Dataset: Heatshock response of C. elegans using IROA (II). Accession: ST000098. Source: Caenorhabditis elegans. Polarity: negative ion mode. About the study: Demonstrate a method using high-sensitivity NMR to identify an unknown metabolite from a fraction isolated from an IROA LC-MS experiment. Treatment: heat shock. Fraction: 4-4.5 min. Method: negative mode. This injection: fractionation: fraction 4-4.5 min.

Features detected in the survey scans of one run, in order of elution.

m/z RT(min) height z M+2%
280.988 2.30 4.8e4 - -
350.049 2.30 4.7e4 - -
173.936 2.30 4.2e4 - -
524.847 2.30 4.2e4 - -
334.910 2.30 3.4e4 - -
116.947 2.30 3.2e4 - -
184.889 2.30 3.0e4 - -
436.877 2.30 3.0e4 - -
205.931 2.30 2.8e4 - -
379.920 2.30 2.8e4 - -
375.877 2.30 2.3e4 - -
179.071 2.30 2.3e4 - -
213.000 2.30 2.2e4 - -
269.905 2.30 2.2e4 - -
190.891 2.32 5.1e4 - -
135.946 2.32 3.2e4 - -
164.927 2.34 5.1e5 - -
197.031 2.34 1.5e5 - -
203.051 2.34 1.4e5 - -
207.836 2.34 6.8e4 - -
141.030 2.34 4.6e4 - -
127.003 2.34 4.5e4 - -
127.870 2.34 4.0e4 - -
306.917 2.34 3.9e4 - -
199.935 2.34 3.9e4 - -
126.019 2.34 2.7e4 - -
195.906 2.34 2.7e4 - -
106.944 2.34 2.2e4 - -
215.868 2.36 3.3e5 - -
187.873 2.36 1.3e5 - -
300.901 2.36 8.6e4 - -
191.928 2.36 7.8e4 - -
194.966 2.36 7.0e4 - -
248.886 2.36 6.4e4 - -
264.881 2.36 5.1e4 - -
368.889 2.36 4.6e4 - -
186.929 2.36 4.6e4 - -
170.944 2.36 4.2e4 - -
159.860 2.36 3.4e4 - -
223.901 2.36 2.7e4 - -
404.844 2.36 2.7e4 - -
202.960 2.36 2.6e4 - -
437.812 2.36 2.6e4 - -
146.930 2.36 2.2e4 - -
138.019 2.38 9.1e4 - -
144.039 2.38 7.3e4 - -
189.033 2.38 5.0e4 - -
200.986 2.38 4.5e4 - -
240.928 2.38 3.9e4 - -
172.957 2.38 3.9e4 - -
128.959 2.38 3.2e4 - -
353.895 2.38 2.9e4 - -
378.844 2.38 2.4e4 - -
240.024 2.40 3.4e5 - -
235.008 2.40 3.2e5 1 -
296.978 2.40 1.3e5 - -
301.995 2.40 1.2e5 - -
239.021 2.40 1.1e5 - -
440.887 2.40 1.0e5 - -
165.005 2.40 8.5e4 - -
127.076 2.40 3.3e4 - -
259.933 2.40 3.2e4 - -
488.892 2.40 2.7e4 - -
265.057 2.42 4.9e4 - -
472.832 2.42 3.0e4 - -
233.909 2.42 2.2e4 - -
104.954 2.44 1.7e5 - -
362.049 2.44 9.1e4 - -
246.935 2.44 6.7e4 - -
363.053 2.44 5.8e4 - -
364.056 2.44 5.6e4 - -
139.937 2.44 4.3e4 - -
100.986 2.44 2.2e4 - -
112.999 2.46 1.4e5 - -
100.905 2.46 5.1e4 - -
187.861 2.46 2.4e4 - -
136.872 2.48 2.9e5 - -
185.993 2.48 1.9e5 - -
295.946 2.48 1.4e5 - -
331.996 2.48 1.2e5 - -
393.967 2.48 1.1e5 - -
263.009 2.48 6.6e4 - -
174.864 2.48 5.7e4 - -
157.862 2.48 4.6e4 - -
197.889 2.48 4.2e4 - -
294.884 2.48 3.8e4 - -
192.970 2.48 3.3e4 - -
270.800 2.48 2.6e4 - -
257.992 2.50 5.9e5 - -
264.009 2.50 4.0e5 - -
131.045 2.50 3.6e5 - -
325.979 2.50 2.7e5 - -
201.039 2.50 2.2e5 - -
227.959 2.50 2.0e5 - -
272.958 2.50 1.8e5 - -
200.036 2.50 1.1e5 - -
273.965 2.50 1.1e5 - -
138.869 2.50 8.0e4 - -
238.010 2.50 8.0e4 - -
340.944 2.50 7.6e4 - -
260.088 2.50 6.9e4 - -
268.115 2.50 6.6e4 - -
213.012 2.50 4.7e4 - -
267.111 2.50 4.5e4 - -
219.862 2.50 4.4e4 - -
117.010 2.52 5.7e5 - -
160.061 2.52 1.8e5 - -
166.081 2.52 9.7e4 - -
161.064 2.52 5.8e4 - -
153.981 2.52 4.0e4 - -
191.866 2.52 3.2e4 - -
144.991 2.52 3.1e4 - -
248.974 2.53 2.6e5 - -
264.946 2.53 7.4e4 - -
139.007 2.53 7.0e4 - -
334.930 2.53 5.8e4 - -
165.078 2.53 5.7e4 - -
282.915 2.53 5.7e4 - -
171.027 2.53 4.4e4 - -
173.045 2.53 4.4e4 - -
402.916 2.53 3.6e4 - -
110.025 2.53 2.6e4 - -
323.027 2.53 2.5e4 - -
186.000 2.55 5.4e5 - -
139.044 2.55 4.4e5 - -
183.994 2.55 4.3e5 - -
244.961 2.55 3.9e5 - -
136.034 2.55 3.8e5 - -
184.997 2.55 2.3e5 - -
74.024 2.55 2.3e5 - -
250.978 2.55 2.2e5 - -
71.014 2.55 1.9e5 - -
254.991 2.55 1.5e5 - -
312.948 2.55 1.5e5 1 -
247.971 2.55 1.4e5 - -
245.964 2.55 1.4e5 - -
260.933 2.55 1.3e5 - -
208.035 2.55 1.1e5 - -
253.988 2.55 8.9e4 - -
73.020 2.55 8.6e4 - -
172.962 2.55 8.4e4 - -
316.961 2.55 8.1e4 - -
214.928 2.55 7.9e4 - -
251.981 2.55 7.4e4 - -
141.054 2.55 7.1e4 - -
237.946 2.55 6.9e4 - -
136.038 2.55 6.9e4 - -
276.973 2.55 6.6e4 - -
277.936 2.55 6.5e4 - -
246.967 2.55 6.4e4 - -
315.958 2.55 6.0e4 - -
305.931 2.55 5.8e4 - -
72.017 2.55 5.4e4 - -
232.930 2.55 4.6e4 - -
239.943 2.55 4.3e4 - -
104.044 2.55 2.8e4 - -
215.004 2.57 2.0e5 - -
168.999 2.57 1.5e5 - -
208.930 2.57 2.8e4 - -
106.944 2.57 2.4e4 - -
174.979 2.59 4.8e4 - -
103.004 2.59 2.5e4 - -
174.934 2.61 6.0e4 - -
201.932 2.61 5.7e4 - -
112.975 2.61 5.2e4 - -
112.940 2.61 2.7e4 - -
140.986 2.61 2.7e4 - -
164.889 2.61 2.6e4 - -
550.863 2.61 2.5e4 - -
307.889 2.61 2.4e4 - -
452.921 2.63 3.5e4 - -
127.003 2.63 2.4e4 - -
256.920 2.65 5.1e4 - -
162.019 2.65 2.6e4 - -
288.119 2.67 4.1e5 - -
289.122 2.67 2.2e5 - -
298.153 2.67 2.1e5 - -
299.156 2.67 2.0e5 - -
297.149 2.67 1.5e5 - -
310.101 2.67 9.4e4 - -
296.146 2.67 7.7e4 - -
140.868 2.67 7.5e4 - -
320.134 2.67 6.8e4 - -
156.929 2.67 6.8e4 - -
311.104 2.67 5.9e4 - -
234.911 2.67 5.4e4 - -
321.138 2.67 5.1e4 - -
295.143 2.67 4.5e4 - -
237.929 2.67 4.4e4 - -
148.899 2.67 4.1e4 - -
192.889 2.67 3.8e4 - -
222.961 2.67 2.7e4 - -
379.920 2.67 2.7e4 - -
146.901 2.69 9.8e4 - -
172.929 2.69 8.2e4 - -
252.902 2.69 7.4e4 - -
200.919 2.69 6.4e4 - -
294.914 2.69 3.7e4 - -
100.904 2.69 3.3e4 - -
498.847 2.69 3.3e4 - -
288.951 2.69 3.1e4 - -
97.012 2.69 2.9e4 - -
305.860 2.69 2.9e4 - -
163.040 2.69 2.5e4 - -
188.893 2.71 9.7e4 - -
232.944 2.71 9.6e4 - -
336.857 2.71 8.5e4 - -
456.860 2.71 8.4e4 - -
118.926 2.71 7.7e4 - -
414.888 2.71 7.7e4 - -
443.829 2.71 6.8e4 - -
196.940 2.71 5.8e4 - -
508.874 2.71 4.4e4 - -
475.858 2.71 4.1e4 - -
309.878 2.71 4.0e4 - -
249.918 2.71 3.8e4 - -
328.893 2.71 3.1e4 - -
327.905 2.71 3.1e4 - -
151.040 2.71 2.8e4 - -
472.831 2.71 2.8e4 - -
192.970 2.71 2.8e4 - -
227.128 2.71 2.3e4 - -
320.885 2.73 4.6e5 - -
98.907 2.73 1.1e5 - -
238.931 2.73 7.3e4 - -
178.904 2.73 5.4e4 - -
100.905 2.73 5.1e4 - -
413.888 2.73 4.8e4 - -
158.928 2.73 4.1e4 - -
462.877 2.73 4.1e4 - -
152.958 2.73 3.6e4 - -
439.887 2.73 3.6e4 - -
524.846 2.73 3.5e4 - -
450.843 2.73 3.3e4 - -
505.799 2.73 2.9e4 - -
179.071 2.73 2.8e4 - -
163.928 2.73 2.4e4 - -
262.911 2.73 2.3e4 - -
180.981 2.73 2.2e4 - -
372.900 2.75 2.5e5 - -
388.872 2.75 1.8e5 - -
124.983 2.75 9.3e4 - -
489.827 2.75 3.3e4 - -
184.889 2.75 3.2e4 - -
277.913 2.75 3.1e4 - -
116.947 2.75 2.9e4 - -
326.853 2.75 2.6e4 - -
164.035 2.75 2.4e4 - -
316.947 2.77 2.9e5 - -
144.904 2.77 1.0e5 - -
207.918 2.77 6.6e4 - -
430.860 2.77 5.6e4 - -
316.873 2.77 4.5e4 - -
145.087 2.77 3.7e4 - -
294.884 2.77 3.2e4 - -
191.107 2.77 3.1e4 - -
404.844 2.77 2.7e4 - -
156.978 2.77 2.2e4 - -
304.913 2.79 5.7e5 - -
378.917 2.79 3.5e5 - -
191.932 2.79 1.2e5 - -
112.982 2.79 1.1e5 - -
446.904 2.79 9.4e4 - -
384.934 2.79 9.3e4 - -
311.933 2.79 5.9e4 - -
200.933 2.79 4.4e4 - -
266.923 2.79 3.8e4 - -
125.942 2.79 3.3e4 - -
322.912 2.79 3.1e4 - -
190.887 2.79 3.1e4 - -
102.902 2.79 3.1e4 - -
190.919 2.79 2.9e4 - -
186.939 2.79 2.8e4 - -
272.797 2.79 2.7e4 - -
332.868 2.79 2.5e4 - -
188.933 2.81 2.7e5 - -
394.889 2.81 2.2e5 - -
144.943 2.81 1.8e5 - -
174.963 2.81 9.8e4 - -
192.932 2.81 5.4e4 - -
282.935 2.81 4.7e4 - -
92.929 2.81 3.9e4 - -
112.992 2.81 3.5e4 - -
174.945 2.81 3.4e4 - -
190.937 2.81 2.9e4 - -
270.800 2.81 2.8e4 - -
137.873 2.81 2.8e4 - -
226.903 2.81 2.7e4 - -
370.882 2.81 2.3e4 - -
102.957 2.83 4.8e5 - -
166.924 2.83 1.8e5 - -
243.946 2.83 1.2e5 - -
260.088 2.83 1.2e5 - -
268.115 2.83 1.1e5 - -
147.942 2.83 5.9e4 - -
436.877 2.83 3.7e4 - -
148.942 2.83 3.0e4 - -
127.076 2.83 2.8e4 - -
128.959 2.83 2.7e4 - -
350.923 2.83 2.7e4 - -
362.940 2.83 2.2e4 - -
326.902 2.85 3.9e5 - -
232.914 2.85 1.3e5 - -
150.042 2.85 8.9e4 - -
155.058 2.85 5.6e4 - -
308.863 2.85 5.0e4 - -
249.963 2.85 4.4e4 - -
262.935 2.85 4.2e4 - -
488.892 2.85 3.1e4 - -
384.861 2.85 2.8e4 - -
259.933 2.85 2.8e4 - -
158.082 2.85 2.3e4 - -
102.949 2.87 2.5e5 - -
231.098 2.87 1.7e5 - -
240.128 2.87 1.2e5 - -
198.922 2.87 1.0e5 - -
138.869 2.87 9.0e4 - -
239.124 2.87 7.8e4 - -
306.917 2.87 4.5e4 - -
253.080 2.87 4.5e4 - -
170.870 2.89 5.2e5 - -
136.909 2.89 4.7e5 - -
172.867 2.89 3.2e5 - -
126.881 2.89 3.0e5 - -
180.861 2.89 2.7e5 - -
182.896 2.89 2.5e5 - -
226.965 2.89 2.0e5 - -
138.860 2.89 1.1e5 - -
427.857 2.89 5.7e4 - -
184.857 2.89 5.5e4 - -
174.933 2.89 5.3e4 - -
168.875 2.89 4.5e4 - -
130.875 2.89 4.1e4 - -
272.775 2.89 2.5e4 - -
170.833 2.91 2.9e5 - -
162.839 2.91 2.7e5 - -
160.841 2.91 2.7e5 - -
128.878 2.91 2.3e5 - -
164.835 2.91 8.8e4 - -
90.995 2.91 5.5e4 - -
112.999 2.93 1.5e5 - -
215.004 2.93 5.1e4 - -
337.949 2.93 4.7e4 - -
220.957 2.95 5.4e5 - -
268.958 2.95 5.3e5 1 18
103.022 2.95 4.5e5 - -
272.972 2.95 4.4e5 - -
283.022 2.95 4.2e5 - -
271.968 2.95 2.6e5 - -
264.951 2.95 1.7e5 - -
340.959 2.95 1.6e5 - -
277.005 2.95 1.4e5 - -
178.990 2.95 1.3e5 - -
235.941 2.95 1.3e5 - -
188.056 2.95 1.2e5 - -
172.954 2.95 1.1e5 - -
139.001 2.95 1.1e5 - -
366.974 2.95 1.1e5 - -
277.985 2.95 1.1e5 - -
181.993 2.95 9.9e4 - -
339.955 2.95 9.1e4 - -
206.010 2.95 8.5e4 - -
198.952 2.95 8.1e4 - -
224.951 2.95 7.0e4 - -
334.942 2.95 6.8e4 - -
149.024 2.95 6.5e4 - -
196.959 2.95 5.8e4 - -
215.009 2.95 4.7e4 - -
248.983 2.95 4.0e4 - -
262.043 2.97 6.2e5 - -
186.009 2.97 6.0e5 - -
99.009 2.97 5.8e5 - -
265.054 2.97 5.8e5 - -
209.998 2.97 5.5e5 - -
258.030 2.97 5.1e5 - -
203.981 2.97 4.9e5 - -
263.047 2.97 4.7e5 - -
259.033 2.97 4.4e5 - -
75.036 2.97 4.0e5 - -
187.013 2.97 4.0e5 - -
261.941 2.97 3.7e5 - -
180.989 2.97 3.4e5 - -
219.953 2.97 3.1e5 - -
265.954 2.97 3.0e5 - -
102.019 2.97 2.5e5 - -
298.987 2.97 2.5e5 - -
74.033 2.97 2.5e5 - -
246.976 2.97 2.3e5 - -
282.019 2.97 2.2e5 - -
284.930 2.97 2.1e5 1 -
279.008 2.97 2.1e5 - -
174.977 2.97 2.0e5 - -
323.010 2.97 2.0e5 - -
305.004 2.97 2.0e5 - -
217.947 2.97 2.0e5 - -
250.990 2.97 1.7e5 - -
288.944 2.97 1.7e5 - -
314.960 2.97 1.5e5 - -
183.999 2.97 1.5e5 - -
233.946 2.97 1.4e5 - -
